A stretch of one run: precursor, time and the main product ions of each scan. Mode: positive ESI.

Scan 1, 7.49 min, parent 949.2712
mz <- c(131.049, 165.053, 183.062, 275.090, 293.100, 294.104, 347.111, 397.127, 457.150, 458.149, 475.158, 597.197, 621.197, 639.208, 639.294, 640.179, 640.250, 657.221, 749.243, 750.233, 931.311, 932.310)
I <- c(268, 75, 113, 164, 999, 125, 108, 134, 531, 128, 196, 87, 127, 119, 155, 116, 124, 89, 117, 102, 85, 79)

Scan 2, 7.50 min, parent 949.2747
mz <- c(131.052, 165.059, 275.091, 293.102, 294.104, 347.143, 349.116, 439.136, 457.153, 458.144, 458.204, 475.151, 597.180, 597.247, 598.202, 621.195, 621.292, 639.206, 640.224, 657.272, 749.213, 931.278)
I <- c(269, 141, 265, 999, 197, 78, 91, 107, 337, 102, 99, 212, 128, 102, 83, 83, 72, 270, 122, 82, 92, 71)

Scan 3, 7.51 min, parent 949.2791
mz <- c(131.049, 149.059, 165.058, 183.062, 275.087, 276.095, 293.102, 293.204, 294.109, 305.099, 347.113, 439.143, 457.153, 458.164, 475.161, 597.216, 598.190, 621.170, 639.203, 640.200, 657.218, 749.240)
I <- c(313, 100, 123, 145, 115, 56, 999, 57, 131, 69, 131, 92, 421, 99, 73, 133, 133, 59, 134, 89, 142, 70)

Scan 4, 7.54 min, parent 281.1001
mz <- c(77.035, 105.071, 106.070, 133.064, 134.066, 187.133, 209.175)
I <- c(44, 395, 74, 999, 158, 49, 63)

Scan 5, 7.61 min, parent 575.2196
mz <- c(69.032, 95.083, 112.052, 113.057, 135.039, 145.102, 163.045, 177.049, 178.128, 181.051, 181.085, 183.062, 187.148, 188.153, 199.086, 215.142, 216.140, 217.150, 233.153, 360.177, 377.199, 378.197)
I <- c(56, 107, 53, 52, 99, 54, 59, 53, 62, 92, 64, 53, 486, 63, 58, 999, 147, 65, 137, 64, 506, 92)

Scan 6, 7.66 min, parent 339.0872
mz <- c(69.034, 85.026, 97.025, 145.031, 146.033, 147.122, 149.060, 163.112, 177.055, 178.058, 281.198)
I <- c(41, 29, 49, 312, 45, 33, 75, 31, 999, 155, 34)

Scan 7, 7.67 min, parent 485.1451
mz <- c(71.048, 85.028, 119.085, 129.055, 131.048, 132.049, 133.063, 145.044, 147.060, 149.059, 177.054, 178.056, 179.084, 195.060, 195.092, 233.139, 275.086, 287.082, 293.097, 339.110, 340.237)
I <- c(329, 416, 51, 258, 476, 57, 52, 70, 65, 133, 999, 177, 75, 58, 56, 50, 77, 59, 86, 111, 48)

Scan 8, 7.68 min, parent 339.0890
mz <- c(69.031, 89.019, 97.029, 98.058, 117.033, 137.057, 145.029, 146.031, 177.055, 178.057, 195.089, 215.157)
I <- c(30, 22, 52, 22, 42, 27, 332, 27, 999, 137, 24, 23)

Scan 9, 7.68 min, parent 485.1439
mz <- c(69.033, 71.048, 75.049, 85.029, 97.030, 127.041, 129.055, 131.051, 132.054, 145.028, 147.068, 149.058, 177.055, 178.064, 179.062, 195.068, 220.178, 231.079, 275.091, 293.103, 339.110)
I <- c(35, 161, 37, 222, 42, 31, 147, 552, 30, 29, 41, 97, 999, 63, 29, 77, 30, 34, 111, 81, 123)

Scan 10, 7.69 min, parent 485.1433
mz <- c(71.049, 83.049, 85.026, 97.027, 99.041, 103.058, 109.025, 129.056, 131.049, 132.047, 145.029, 149.059, 177.057, 178.060, 179.064, 195.063, 205.051, 275.093, 277.119, 293.107, 339.115, 430.132)
I <- c(222, 40, 386, 57, 43, 52, 60, 178, 537, 40, 86, 90, 999, 199, 37, 64, 50, 78, 50, 43, 127, 39)

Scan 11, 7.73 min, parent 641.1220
mz <- c(85.084, 145.026, 146.042, 177.055, 178.060, 303.052, 304.120, 305.071, 321.096, 322.095, 339.106)
I <- c(20, 38, 22, 999, 75, 176, 20, 23, 73, 23, 194)

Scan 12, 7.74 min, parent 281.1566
mz <- c(91.057, 105.068, 107.082, 117.070, 129.071, 133.103, 143.084, 144.090, 145.102, 146.103, 149.055, 157.101, 161.130, 165.140, 173.097, 183.114, 185.132, 186.135, 203.133, 205.121, 213.125, 262.234)
I <- c(41, 173, 49, 51, 50, 55, 342, 61, 567, 101, 46, 91, 37, 45, 36, 78, 999, 221, 45, 55, 48, 42)

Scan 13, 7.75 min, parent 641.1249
mz <- c(97.031, 127.037, 145.024, 149.056, 177.054, 178.057, 195.065, 291.128, 303.048, 303.125, 304.057, 321.100, 322.095, 336.259, 339.107, 339.165, 340.108)
I <- c(12, 13, 49, 11, 999, 112, 29, 11, 135, 14, 21, 67, 16, 17, 123, 23, 28)

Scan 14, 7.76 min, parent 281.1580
mz <- c(93.068, 105.070, 117.069, 119.088, 123.111, 129.069, 131.046, 131.087, 133.098, 143.086, 145.101, 146.102, 147.085, 149.129, 157.100, 170.105, 185.134, 186.136, 203.144, 205.119, 213.132, 231.134)
I <- c(37, 108, 62, 49, 44, 187, 47, 47, 37, 290, 999, 79, 47, 42, 77, 41, 947, 190, 58, 55, 38, 52)

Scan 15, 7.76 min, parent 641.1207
mz <- c(106.037, 145.026, 147.048, 163.060, 177.054, 178.057, 195.064, 303.052, 304.055, 321.096, 339.105, 339.250, 340.111, 341.101)
I <- c(13, 65, 11, 10, 999, 113, 30, 135, 39, 92, 141, 11, 44, 13)

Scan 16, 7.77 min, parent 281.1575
mz <- c(81.074, 91.054, 93.069, 105.069, 106.072, 117.072, 128.067, 129.071, 130.084, 133.098, 143.086, 144.091, 145.101, 146.103, 157.097, 170.110, 173.097, 183.081, 185.132, 186.132, 205.123, 231.137)
I <- c(38, 37, 37, 60, 38, 67, 54, 118, 59, 43, 255, 49, 878, 138, 58, 58, 38, 38, 999, 195, 61, 38)

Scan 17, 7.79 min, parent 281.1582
mz <- c(79.056, 91.056, 101.059, 105.069, 111.056, 117.067, 119.085, 129.070, 130.073, 131.050, 132.052, 133.101, 143.086, 144.087, 145.101, 146.104, 157.105, 173.092, 185.132, 186.138, 205.116, 245.152)
I <- c(40, 54, 37, 124, 36, 68, 40, 191, 36, 213, 83, 96, 307, 41, 999, 54, 84, 37, 815, 139, 68, 40)

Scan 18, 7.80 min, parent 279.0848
mz <- c(79.053, 105.070, 119.082, 121.101, 129.070, 131.049, 131.112, 132.053, 133.103, 143.084, 145.100, 146.071, 157.104, 161.121, 185.133, 205.119, 211.069)
I <- c(23, 28, 20, 19, 29, 999, 24, 61, 19, 56, 157, 18, 23, 21, 181, 16, 17)

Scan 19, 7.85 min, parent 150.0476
mz <- c(77.038, 78.043, 81.033, 91.055, 92.059, 93.070, 95.050, 103.054, 104.057, 105.045, 117.102, 121.073, 131.045, 133.046)
I <- c(999, 85, 62, 571, 80, 145, 63, 785, 85, 96, 57, 60, 102, 52)

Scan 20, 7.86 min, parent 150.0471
mz <- c(65.034, 77.038, 78.043, 79.055, 81.033, 91.054, 93.069, 95.048, 103.055, 104.060, 105.041, 121.063, 131.049)
I <- c(48, 999, 122, 56, 112, 589, 104, 99, 760, 149, 120, 64, 79)

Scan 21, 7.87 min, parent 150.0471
mz <- c(65.038, 77.039, 78.042, 79.052, 81.033, 91.054, 92.058, 93.069, 93.098, 95.047, 103.054, 104.058, 105.047, 121.065, 131.048, 132.054)
I <- c(99, 999, 148, 109, 51, 738, 80, 69, 53, 87, 685, 83, 57, 146, 86, 49)

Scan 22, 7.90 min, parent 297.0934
mz <- c(53.034, 77.039, 79.053, 91.054, 93.070, 103.054, 104.056, 108.093, 121.065, 122.068, 131.049, 132.050, 149.061, 222.199)
I <- c(41, 94, 134, 279, 599, 999, 70, 41, 650, 57, 763, 79, 58, 39)

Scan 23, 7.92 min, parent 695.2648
mz <- c(97.029, 135.140, 167.034, 168.035, 177.055, 177.151, 178.058, 207.068, 207.140, 208.137, 225.177, 226.185, 245.093, 273.069, 291.085, 292.090, 293.092, 309.097, 309.182, 310.100, 339.119, 677.258)
I <- c(300, 29, 893, 59, 714, 35, 96, 33, 248, 43, 28, 28, 55, 58, 999, 195, 83, 431, 62, 36, 57, 33)

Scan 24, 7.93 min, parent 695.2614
mz <- c(97.027, 98.036, 149.097, 151.034, 165.125, 167.035, 168.036, 177.054, 178.055, 189.093, 207.066, 207.139, 225.152, 245.079, 273.070, 287.034, 291.086, 292.089, 309.099, 309.186, 310.096, 339.112)
I <- c(328, 21, 36, 25, 19, 888, 109, 807, 62, 25, 26, 255, 37, 100, 84, 23, 999, 180, 307, 26, 87, 33)

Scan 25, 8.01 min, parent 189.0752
mz <- c(105.069, 115.053, 128.062, 129.065, 130.076, 131.083, 133.102, 141.070, 142.082, 143.085, 144.092, 145.101, 146.071, 155.059, 161.093)
I <- c(243, 142, 999, 72, 125, 56, 43, 52, 54, 979, 58, 93, 80, 125, 176)

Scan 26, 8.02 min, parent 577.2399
mz <- c(81.072, 95.085, 107.084, 119.084, 123.045, 131.081, 145.100, 159.115, 165.066, 173.095, 187.146, 215.145, 216.143, 233.164, 335.165, 359.180, 361.166, 377.193, 378.200, 379.244, 398.147, 559.244)
I <- c(47, 176, 123, 53, 58, 45, 47, 72, 93, 110, 565, 999, 173, 221, 45, 137, 45, 453, 150, 44, 47, 57)

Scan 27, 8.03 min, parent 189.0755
mz <- c(77.040, 83.050, 103.049, 105.069, 115.054, 117.068, 127.052, 128.062, 129.074, 130.082, 131.090, 133.096, 142.076, 143.085, 144.088, 145.073, 145.102, 155.059, 161.099, 162.124)
I <- c(36, 35, 78, 186, 56, 31, 37, 999, 60, 60, 33, 31, 48, 911, 140, 31, 73, 122, 109, 33)

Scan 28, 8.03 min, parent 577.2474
mz <- c(95.084, 107.083, 119.091, 123.041, 131.047, 145.047, 149.060, 159.112, 169.117, 173.097, 175.134, 177.056, 187.146, 188.155, 215.145, 216.145, 233.150, 335.193, 359.179, 377.197, 378.201, 397.217)
I <- c(103, 59, 56, 97, 63, 68, 51, 59, 54, 101, 63, 52, 538, 73, 999, 305, 232, 62, 82, 413, 143, 54)

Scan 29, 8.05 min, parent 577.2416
mz <- c(107.086, 127.034, 149.139, 165.048, 173.098, 177.056, 187.147, 188.150, 215.142, 216.143, 219.179, 233.154, 234.160, 331.073, 331.102, 332.210, 349.187, 359.186, 377.193, 378.202, 397.199, 541.233)
I <- c(69, 58, 56, 95, 68, 58, 468, 109, 999, 140, 66, 280, 64, 72, 65, 58, 58, 94, 514, 238, 57, 93)

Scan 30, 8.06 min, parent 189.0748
mz <- c(91.054, 103.054, 105.070, 117.066, 127.057, 128.061, 129.065, 130.077, 141.068, 143.087, 144.089, 146.073, 155.064, 161.095)
I <- c(70, 39, 179, 57, 45, 999, 105, 66, 60, 748, 156, 50, 103, 138)

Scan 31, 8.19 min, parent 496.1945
mz <- c(103.054, 105.070, 123.079, 131.048, 133.065, 144.976, 149.059, 151.074, 152.080, 169.086, 313.137, 314.097, 486.741)
I <- c(40, 111, 209, 72, 266, 45, 83, 999, 161, 54, 33, 39, 29)

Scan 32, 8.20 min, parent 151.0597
mz <- c(67.054, 71.944, 77.039, 78.042, 79.054, 95.051, 97.058, 102.048, 103.055, 104.056, 105.041, 106.049, 107.050, 108.057, 109.076, 123.081, 131.047)
I <- c(53, 64, 346, 114, 150, 60, 60, 69, 999, 328, 78, 69, 150, 211, 78, 250, 88)

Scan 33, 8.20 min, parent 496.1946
mz <- c(105.069, 108.056, 123.080, 131.047, 133.064, 134.070, 149.060, 151.075, 152.076, 169.090, 173.037)
I <- c(118, 33, 99, 54, 283, 25, 80, 999, 91, 43, 25)

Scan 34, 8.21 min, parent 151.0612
mz <- c(67.057, 77.038, 78.049, 79.053, 103.054, 104.058, 105.043, 106.045, 107.051, 108.059, 121.063, 123.087, 124.086, 131.048, 132.052)
I <- c(71, 397, 54, 60, 999, 310, 74, 79, 106, 237, 93, 178, 63, 120, 117)

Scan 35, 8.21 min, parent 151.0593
mz <- c(67.052, 77.037, 78.045, 79.058, 91.058, 94.048, 103.054, 104.059, 105.044, 105.070, 106.052, 107.048, 108.058, 123.081, 131.050)
I <- c(113, 389, 60, 158, 82, 54, 999, 315, 67, 80, 68, 185, 149, 233, 160)

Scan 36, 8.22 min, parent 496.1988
mz <- c(79.052, 95.087, 105.071, 121.094, 123.080, 131.050, 133.066, 134.067, 149.060, 151.075, 152.081, 169.083)
I <- c(25, 43, 135, 25, 207, 31, 264, 50, 105, 999, 114, 70)

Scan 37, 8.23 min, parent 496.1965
mz <- c(95.085, 105.068, 123.082, 124.081, 131.045, 133.064, 134.069, 148.038, 149.058, 151.076, 152.075, 152.113, 169.082, 173.049, 177.050, 234.972, 242.184)
I <- c(50, 121, 140, 40, 79, 213, 71, 33, 75, 999, 74, 27, 109, 40, 28, 29, 27)

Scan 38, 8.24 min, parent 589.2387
mz <- c(69.077, 95.087, 107.086, 173.098, 177.057, 179.060, 187.145, 188.148, 188.193, 189.197, 195.066, 198.060, 215.144, 216.151, 233.153, 335.159, 359.179, 377.198, 378.202, 379.211)
I <- c(46, 65, 81, 67, 380, 43, 443, 133, 67, 48, 62, 49, 999, 103, 160, 42, 108, 432, 91, 42)

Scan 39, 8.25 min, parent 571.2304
mz <- c(93.071, 173.096, 177.054, 187.149, 195.064, 199.113, 201.091, 213.125, 215.143, 216.147, 233.155, 303.046, 345.186, 359.182, 363.204, 373.183, 377.194, 378.189, 391.190, 392.198, 409.203, 553.234)
I <- c(146, 348, 781, 461, 197, 131, 127, 292, 999, 221, 191, 247, 135, 145, 160, 239, 515, 140, 503, 165, 181, 130)

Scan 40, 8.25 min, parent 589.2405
mz <- c(81.071, 95.089, 107.081, 123.123, 149.055, 173.101, 177.056, 187.146, 188.146, 195.064, 215.143, 216.145, 233.155, 234.156, 321.134, 339.097, 359.183, 377.195, 377.335, 378.201, 391.196, 553.266)
I <- c(63, 44, 67, 38, 34, 47, 130, 520, 70, 48, 999, 127, 183, 35, 35, 41, 153, 601, 42, 138, 40, 45)

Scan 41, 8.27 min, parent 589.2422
mz <- c(95.084, 107.084, 121.060, 131.080, 145.114, 159.114, 177.055, 178.060, 187.148, 188.153, 195.074, 215.141, 216.148, 233.154, 234.160, 289.268, 359.183, 363.191, 373.181, 377.197, 378.200, 391.199)
I <- c(117, 88, 41, 37, 35, 68, 224, 38, 593, 119, 54, 999, 200, 210, 33, 34, 91, 50, 46, 606, 212, 43)

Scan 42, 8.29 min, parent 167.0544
mz <- c(65.038, 67.057, 75.932, 77.039, 78.044, 79.051, 81.031, 81.068, 91.054, 92.057, 93.070, 94.049, 95.049, 95.086, 103.051, 105.043, 106.046, 109.103, 119.052, 121.064, 123.047, 131.053)
I <- c(21, 33, 22, 793, 87, 125, 152, 24, 999, 50, 567, 29, 125, 22, 41, 101, 20, 20, 21, 147, 20, 32)

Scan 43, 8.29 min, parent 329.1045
mz <- c(69.033, 77.040, 79.054, 81.034, 85.028, 91.053, 93.070, 94.071, 95.091, 97.026, 99.044, 109.027, 111.077, 121.065, 122.068, 127.036, 131.047, 139.078, 149.059, 150.064, 167.070, 168.073)
I <- c(50, 44, 28, 33, 141, 80, 415, 31, 40, 24, 30, 32, 27, 779, 72, 28, 34, 23, 602, 77, 999, 67)

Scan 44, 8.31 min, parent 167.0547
mz <- c(53.038, 65.040, 67.053, 77.038, 78.044, 79.053, 81.033, 81.073, 91.054, 92.059, 93.070, 94.074, 95.011, 95.049, 95.082, 97.064, 103.053, 105.046, 107.049, 121.065, 131.050, 149.056)
I <- c(20, 58, 24, 999, 55, 133, 152, 27, 891, 89, 581, 24, 30, 143, 28, 23, 57, 119, 42, 137, 37, 23)

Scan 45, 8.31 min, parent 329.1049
mz <- c(69.033, 77.040, 79.053, 81.032, 85.027, 91.053, 93.069, 94.073, 95.085, 97.028, 107.051, 109.024, 111.079, 121.065, 122.067, 123.076, 127.037, 139.074, 149.059, 150.064, 167.070, 168.072)
I <- c(52, 27, 22, 40, 112, 92, 473, 40, 40, 21, 28, 19, 17, 775, 77, 20, 32, 29, 607, 69, 999, 98)

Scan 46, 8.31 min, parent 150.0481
mz <- c(53.038, 65.038, 77.038, 78.045, 79.053, 81.034, 91.054, 92.059, 93.069, 94.073, 95.012, 95.047, 103.055, 104.056, 105.045, 106.045, 119.047, 121.064, 122.067, 131.048, 132.056, 134.037)
I <- c(23, 87, 999, 168, 101, 188, 830, 90, 272, 25, 44, 81, 149, 23, 127, 24, 41, 203, 24, 295, 40, 117)

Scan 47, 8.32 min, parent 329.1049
mz <- c(69.033, 77.039, 79.054, 81.033, 85.027, 87.047, 91.053, 93.070, 94.073, 95.087, 97.028, 97.066, 99.046, 107.047, 121.065, 122.067, 127.038, 139.076, 149.058, 150.062, 167.070, 168.071)
I <- c(70, 48, 28, 52, 126, 17, 84, 417, 38, 24, 26, 16, 17, 29, 765, 92, 29, 27, 627, 52, 999, 100)

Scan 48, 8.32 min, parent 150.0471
mz <- c(65.038, 77.038, 78.045, 79.053, 81.034, 91.054, 92.059, 93.069, 94.073, 95.014, 95.049, 103.055, 104.062, 105.044, 106.044, 119.046, 121.064, 122.068, 131.048, 132.058, 134.035, 135.044)
I <- c(75, 999, 116, 33, 115, 729, 50, 160, 24, 36, 56, 113, 19, 123, 19, 26, 202, 34, 249, 31, 119, 19)

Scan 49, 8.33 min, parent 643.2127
mz <- c(77.039, 93.071, 121.064, 131.050, 133.066, 139.073, 149.059, 150.063, 167.070, 168.073, 297.113, 311.113, 312.119, 329.119)
I <- c(10, 31, 64, 23, 14, 17, 999, 105, 765, 65, 19, 87, 10, 15)

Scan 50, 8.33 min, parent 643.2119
mz <- c(91.053, 93.068, 121.065, 131.050, 149.060, 150.062, 151.062, 167.070, 168.072, 297.113, 311.110, 329.120)
I <- c(11, 24, 50, 35, 999, 116, 11, 765, 72, 13, 61, 19)

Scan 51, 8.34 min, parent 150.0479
mz <- c(53.041, 65.040, 77.038, 78.044, 79.054, 81.033, 91.054, 92.058, 93.070, 94.071, 95.012, 95.050, 103.055, 105.044, 106.044, 119.048, 121.064, 131.049, 132.055, 134.036, 135.041, 147.042)
I <- c(28, 70, 999, 156, 54, 114, 789, 57, 166, 50, 26, 62, 120, 110, 25, 27, 171, 237, 30, 158, 15, 21)

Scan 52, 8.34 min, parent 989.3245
mz <- c(121.062, 149.059, 150.062, 167.070, 168.074, 297.114, 298.115, 311.110, 315.119, 325.122, 329.122, 330.127, 331.129, 477.175, 491.183, 492.181, 495.184, 643.239)
I <- c(11, 246, 20, 999, 91, 82, 21, 38, 15, 10, 923, 115, 17, 15, 48, 14, 16, 17)

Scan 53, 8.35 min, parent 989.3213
mz <- c(131.048, 149.059, 167.070, 168.074, 297.110, 298.113, 311.109, 329.122, 330.129, 331.122, 477.168, 491.170, 495.182, 643.241)
I <- c(13, 203, 999, 78, 95, 18, 37, 795, 98, 25, 16, 36, 17, 21)

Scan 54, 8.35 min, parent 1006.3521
mz <- c(149.058, 167.070, 168.075, 297.109, 311.109, 329.123, 329.270, 329.333, 330.126, 331.135, 495.187, 496.183, 512.212, 513.211, 514.210)
I <- c(47, 592, 75, 72, 16, 999, 10, 11, 161, 18, 55, 18, 102, 23, 10)

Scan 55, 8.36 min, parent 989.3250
mz <- c(149.059, 150.064, 167.070, 168.075, 169.075, 297.112, 298.112, 311.112, 312.116, 329.123, 330.126, 331.127, 491.172)
I <- c(223, 11, 999, 62, 11, 83, 26, 38, 13, 805, 135, 18, 37)

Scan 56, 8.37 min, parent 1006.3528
mz <- c(149.064, 167.070, 168.072, 297.113, 311.106, 329.122, 330.128, 331.124, 333.116, 495.184, 496.204, 512.209, 513.217)
I <- c(28, 494, 43, 40, 13, 999, 142, 23, 11, 46, 18, 87, 17)

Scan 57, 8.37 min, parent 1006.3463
mz <- c(149.059, 167.069, 168.074, 297.112, 329.122, 329.273, 330.127, 331.130, 333.132, 491.166, 495.188, 496.203, 512.209, 513.211)
I <- c(38, 532, 33, 57, 999, 14, 160, 23, 12, 11, 55, 17, 107, 35)

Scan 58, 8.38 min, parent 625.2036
mz <- c(93.067, 103.056, 121.066, 131.052, 149.059, 150.061, 161.056, 167.070, 168.069, 177.055, 178.056, 191.054, 195.065, 287.058, 293.102, 294.115, 297.096, 311.118, 315.133, 329.111, 339.112, 477.179)
I <- c(54, 32, 103, 84, 999, 49, 34, 523, 85, 245, 51, 31, 96, 33, 164, 62, 57, 77, 33, 41, 34, 35)

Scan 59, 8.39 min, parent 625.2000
mz <- c(77.037, 93.078, 121.060, 131.050, 149.059, 150.067, 167.070, 168.071, 173.046, 177.054, 178.059, 195.066, 287.060, 288.056, 288.099, 291.086, 293.104, 297.111, 311.127, 321.095, 339.106, 477.173)
I <- c(48, 47, 84, 82, 999, 115, 637, 48, 64, 678, 84, 74, 53, 57, 39, 43, 145, 40, 86, 64, 66, 47)

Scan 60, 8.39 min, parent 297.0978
mz <- c(77.039, 91.057, 93.069, 103.054, 104.053, 121.065, 122.066, 123.067, 131.049, 132.053, 133.050, 134.041, 149.059, 150.060, 151.073, 175.120)
I <- c(20, 12, 46, 208, 15, 175, 23, 11, 999, 95, 11, 13, 227, 26, 13, 11)

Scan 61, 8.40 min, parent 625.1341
mz <- c(94.064, 97.024, 121.065, 131.045, 147.054, 149.059, 150.061, 155.092, 167.072, 168.081, 173.053, 177.054, 178.059, 287.055, 288.056, 293.102, 297.112, 311.102, 321.097, 322.080, 339.099, 571.957)
I <- c(43, 64, 105, 85, 44, 856, 102, 54, 520, 75, 42, 999, 146, 105, 43, 149, 136, 118, 68, 54, 168, 44)

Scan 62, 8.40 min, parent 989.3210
mz <- c(149.058, 150.060, 167.070, 168.071, 297.111, 297.197, 298.120, 299.118, 311.108, 312.106, 315.129, 329.124, 330.128, 331.123, 477.162, 491.176, 492.168, 495.183, 643.233)
I <- c(262, 29, 999, 102, 100, 13, 20, 15, 43, 13, 17, 730, 119, 22, 11, 44, 17, 29, 19)

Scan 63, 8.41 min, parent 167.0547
mz <- c(53.039, 65.039, 67.053, 77.038, 78.042, 79.054, 81.034, 81.070, 91.054, 92.058, 93.070, 94.072, 95.011, 95.050, 97.064, 103.055, 105.043, 106.043, 107.049, 121.065, 131.047, 149.060)
I <- c(17, 65, 34, 999, 77, 89, 113, 14, 762, 48, 504, 37, 28, 88, 13, 75, 105, 12, 29, 108, 24, 34)

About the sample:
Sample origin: Eremophila interstans
Acquired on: micrOTOF-Q II
Material: leaf extract
Phylogenetic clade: h
Setting: eremean
Data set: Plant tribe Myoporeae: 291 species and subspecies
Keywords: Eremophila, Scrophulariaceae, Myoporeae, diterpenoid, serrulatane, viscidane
